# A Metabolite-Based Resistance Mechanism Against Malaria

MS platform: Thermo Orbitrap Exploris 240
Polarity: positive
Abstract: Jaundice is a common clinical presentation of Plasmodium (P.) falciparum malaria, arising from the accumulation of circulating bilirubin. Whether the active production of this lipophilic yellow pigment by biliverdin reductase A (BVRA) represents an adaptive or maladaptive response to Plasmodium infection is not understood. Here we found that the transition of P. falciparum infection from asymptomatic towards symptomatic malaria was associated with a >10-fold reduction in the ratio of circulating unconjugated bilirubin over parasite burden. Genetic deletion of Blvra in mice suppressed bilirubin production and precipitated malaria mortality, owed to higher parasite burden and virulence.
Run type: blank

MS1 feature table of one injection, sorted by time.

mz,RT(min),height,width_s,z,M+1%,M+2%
399.2496,2.63,1.0e4,60,-,-,-
76.0755,2.63,1.0e4,35,-,-,-
410.3468,2.63,1.0e4,57,-,-,-
174.1307,2.65,5.4e4,285,-,-,-
282.2786,2.65,2.8e4,232,-,-,-
185.1281,2.65,1.3e4,91,-,-,-
77.0425,2.65,9.6e3,24,-,-,-
274.1460,2.65,9.5e3,16,-,-,-
126.1023,2.66,9.2e4,4,-,-,-
112.0867,2.66,4.9e4,7,-,-,-
210.1120,2.66,1.4e4,22,-,-,-
157.1696,2.66,1.2e4,19,-,-,-
207.1586,2.66,9.7e3,17,-,-,-
340.2322,2.66,9.4e3,6,-,-,-
231.0834,2.68,1.1e5,12,1,10,-
254.1593,2.68,5.9e4,14,-,-,-
209.1015,2.68,4.3e4,17,-,-,-
346.2218,2.68,1.3e4,72,-,-,-
247.0573,2.68,1.2e4,10,-,-,-
245.1136,2.68,1.2e4,148,-,-,-
214.1797,2.68,1.1e4,54,-,-,-
218.1554,2.70,2.5e4,7,-,-,-
79.0210,2.70,9.8e3,31,-,-,-
302.1956,2.71,4.2e4,16,-,-,-
199.1437,2.71,1.0e4,13,-,-,-
426.2691,2.71,9.9e3,14,-,-,-
243.2062,2.73,1.4e4,201,-,-,-
258.1695,2.73,1.1e4,25,-,-,-
316.2113,2.73,1.0e4,97,-,-,-
234.1503,2.74,6.1e4,9,1,18,-
128.0816,2.74,1.8e4,18,-,-,-
134.1201,2.74,1.7e4,8,-,-,-
376.3244,2.74,1.2e4,109,-,-,-
159.1172,2.74,1.1e4,9,-,-,-
131.0812,2.76,1.0e5,6,-,-,-
110.0710,2.76,9.8e4,12,-,-,-
81.0445,2.76,6.8e4,11,-,-,-
113.0707,2.76,5.2e4,12,-,-,-
160.1136,2.76,4.6e4,11,-,-,-
197.1029,2.76,1.1e4,9,-,-,-
360.2373,2.76,9.9e3,26,-,-,-
183.1005,2.76,9.5e3,15,-,-,-
86.0791,2.77,4.4e4,9,-,-,-
119.0812,2.77,1.9e4,9,-,-,-
233.1539,2.77,1.6e4,8,-,-,-
338.1781,2.77,1.5e4,8,-,-,-
102.0740,2.77,1.1e4,12,-,-,-
364.2324,2.79,1.1e4,50,-,-,-
320.2061,2.82,1.1e4,26,-,-,-
187.1073,2.82,1.0e4,11,-,-,-
348.2375,2.82,9.8e3,5,-,-,-
302.2129,2.86,1.2e4,7,-,-,-
81.0445,2.88,1.0e5,4,-,-,-
126.1023,2.88,9.4e4,4,-,-,-
86.0791,2.88,8.9e4,4,-,-,-
113.0707,2.88,6.6e4,4,-,-,-
103.0863,2.88,6.5e4,4,-,-,-
130.0972,2.88,1.6e4,14,-,-,-
192.9758,2.88,1.1e4,13,-,-,-
342.2114,2.89,9.6e3,20,-,-,-
148.1329,2.91,2.1e4,14,-,-,-
204.1845,2.91,9.8e3,14,-,-,-
348.3253,2.91,9.6e3,6,-,-,-
163.1227,2.94,3.0e4,22,-,-,-
144.0765,2.96,9.7e3,20,-,-,-
234.2212,2.97,9.9e3,66,-,-,-
256.2266,2.99,1.3e4,46,-,-,-
186.1121,2.99,1.2e4,37,-,-,-
202.1855,2.99,1.1e4,8,-,-,-
177.9513,2.99,1.0e4,36,-,-,-
284.3307,2.99,9.5e3,30,-,-,-
246.1867,3.00,5.8e4,18,-,-,-
332.3428,3.00,1.9e4,33,-,-,-
178.0351,3.00,1.2e4,147,-,-,-
96.0554,3.00,9.9e3,6,-,-,-
245.1902,3.02,1.5e4,16,-,-,-
284.1869,3.02,1.0e4,78,-,-,-
332.3182,3.03,1.9e4,39,-,-,-
187.1074,3.03,1.1e4,17,-,-,-
117.0656,3.05,1.3e4,15,-,-,-
181.1080,3.05,1.0e4,8,-,-,-
168.0765,3.05,9.5e3,8,-,-,-
300.1817,3.07,1.9e4,78,-,-,-
344.2073,3.07,1.0e4,20,-,-,-
482.3678,3.08,1.0e4,8,-,-,-
81.0445,3.10,1.2e5,9,-,-,-
86.0792,3.10,9.7e4,4,-,-,-
126.1023,3.10,9.7e4,4,-,-,-
113.0707,3.10,8.9e4,6,-,-,-
103.0864,3.10,8.3e4,6,-,-,-
86.0836,3.10,3.1e4,9,-,-,-
163.0976,3.10,2.3e4,7,-,-,-
546.3731,3.10,1.2e4,64,-,-,-
167.0924,3.10,1.1e4,13,-,-,-
541.4493,3.10,1.1e4,128,-,-,-
378.3571,3.11,1.2e4,137,-,-,-
223.2164,3.11,9.6e3,13,-,-,-
144.1380,3.14,9.8e3,13,-,-,-
310.2300,3.16,1.3e4,132,-,-,-
268.1751,3.17,1.0e4,28,-,-,-
296.2062,3.17,9.7e3,8,-,-,-
210.1116,3.17,9.5e3,10,-,-,-
396.3577,3.17,9.5e3,9,-,-,-
81.0445,3.19,8.8e4,7,-,-,-
113.0707,3.19,5.9e4,7,-,-,-
282.2211,3.19,1.8e4,254,-,-,-
119.0812,3.20,1.8e4,5,-,-,-
332.3426,3.20,1.7e4,41,-,-,-
199.1185,3.20,1.3e4,133,-,-,-
126.0547,3.20,1.1e4,68,-,-,-
144.0765,3.20,9.7e3,10,-,-,-
86.0791,3.25,8.4e4,8,-,-,-
126.1023,3.25,7.1e4,5,-,-,-
103.0863,3.25,6.4e4,7,-,-,-
318.1904,3.25,1.4e4,51,-,-,-
222.0977,3.25,1.3e4,157,-,-,-
177.1130,3.27,9.5e3,49,-,-,-
332.3177,3.30,1.8e4,34,-,-,-
215.9829,3.30,1.3e4,137,-,-,-
223.2164,3.30,1.1e4,19,-,-,-
126.1023,3.33,1.0e5,4,-,-,-
81.0445,3.33,8.0e4,4,-,-,-
129.0656,3.33,7.8e4,17,-,-,-
103.0863,3.33,5.8e4,4,-,-,-
113.0707,3.33,5.4e4,4,-,-,-
153.1132,3.33,4.7e4,5,-,-,-
112.0867,3.33,4.3e4,5,-,-,-
119.0812,3.33,1.7e4,26,-,-,-
206.1383,3.34,9.6e3,7,-,-,-
210.1114,3.36,1.3e4,16,-,-,-
272.1852,3.37,9.8e3,23,-,-,-
332.2063,3.39,1.1e4,59,-,-,-
81.0445,3.45,9.0e4,13,-,-,-
96.0679,3.45,2.1e4,8,-,-,-
99.0744,3.45,1.9e4,16,-,-,-
109.0757,3.45,1.7e4,19,-,-,-
125.0900,3.45,1.6e4,13,-,-,-
72.0680,3.45,1.5e4,10,-,-,-
332.3203,3.45,1.4e4,15,-,-,-
85.0394,3.45,1.2e4,10,-,-,-
332.3436,3.47,1.6e4,32,-,-,-
227.1274,3.47,1.4e4,260,-,-,-
389.2570,3.47,1.3e4,237,-,-,-
568.3858,3.47,9.5e3,10,-,-,-
454.3729,3.48,1.1e4,76,-,-,-
425.2866,3.48,9.5e3,67,-,-,-
230.2474,3.50,9.8e3,59,-,-,-
394.3437,3.51,1.3e4,22,-,-,-
181.1080,3.51,9.5e3,7,-,-,-
392.3728,3.53,9.8e3,77,-,-,-
179.0634,3.53,9.6e3,43,-,-,-
688.5189,3.53,9.5e3,44,-,-,-
327.2007,3.56,9.5e3,22,-,-,-
187.0573,3.58,1.8e4,18,-,-,-
410.3469,3.58,1.2e4,70,-,-,-
146.1173,3.59,1.9e4,20,-,-,-
269.2583,3.59,9.9e3,38,-,-,-
396.3312,3.61,1.2e4,171,-,-,-
101.0594,3.61,1.0e4,16,-,-,-
179.1175,3.64,1.1e4,46,-,-,-
265.1641,3.64,1.0e4,80,-,-,-
105.1101,3.64,9.5e3,13,-,-,-
81.0445,3.67,1.1e5,4,-,-,-
86.0791,3.67,1.0e5,4,-,-,-
140.0815,3.67,8.5e4,4,-,-,-
112.0866,3.67,6.5e4,4,-,-,-
99.0550,3.67,6.0e4,5,-,-,-
122.0710,3.67,4.7e4,24,-,-,-
163.0975,3.67,3.4e4,19,-,-,-
179.0924,3.67,3.2e4,7,-,-,-
71.0602,3.67,3.0e4,5,-,-,-
130.0972,3.67,2.5e4,4,-,-,-
176.1051,3.67,1.5e4,7,-,-,-
167.0924,3.67,1.4e4,19,-,-,-
197.1029,3.67,1.3e4,32,-,-,-
166.0971,3.67,1.1e4,26,-,-,-
210.1122,3.67,1.1e4,13,-,-,-
254.2667,3.70,1.2e4,143,-,-,-
502.8485,3.70,9.8e3,12,-,-,-
173.1168,3.71,1.7e4,222,-,-,-
500.3784,3.71,1.3e4,149,-,-,-
81.0445,3.73,9.1e4,4,-,-,-
86.0791,3.73,8.2e4,4,-,-,-
113.0706,3.73,6.8e4,4,-,-,-
87.0550,3.73,5.0e4,4,-,-,-
156.0764,3.73,3.5e4,4,-,-,-
112.0866,3.73,3.0e4,3,-,-,-
86.0836,3.73,2.8e4,4,-,-,-
214.1797,3.73,1.1e4,24,-,-,-
123.9405,3.78,1.0e4,50,-,-,-
702.5343,3.78,9.6e3,13,-,-,-
332.3173,3.81,2.0e4,34,-,-,-
124.0867,3.82,1.0e5,10,-,-,-
328.2323,3.82,1.1e4,121,-,-,-
119.0812,3.84,1.4e4,6,-,-,-
360.2009,3.86,1.8e4,20,-,-,-
131.0812,3.87,1.2e5,8,-,-,-
126.1023,3.87,6.0e4,5,-,-,-
81.0445,3.87,4.9e4,10,-,-,-
332.3430,3.87,1.6e4,29,-,-,-
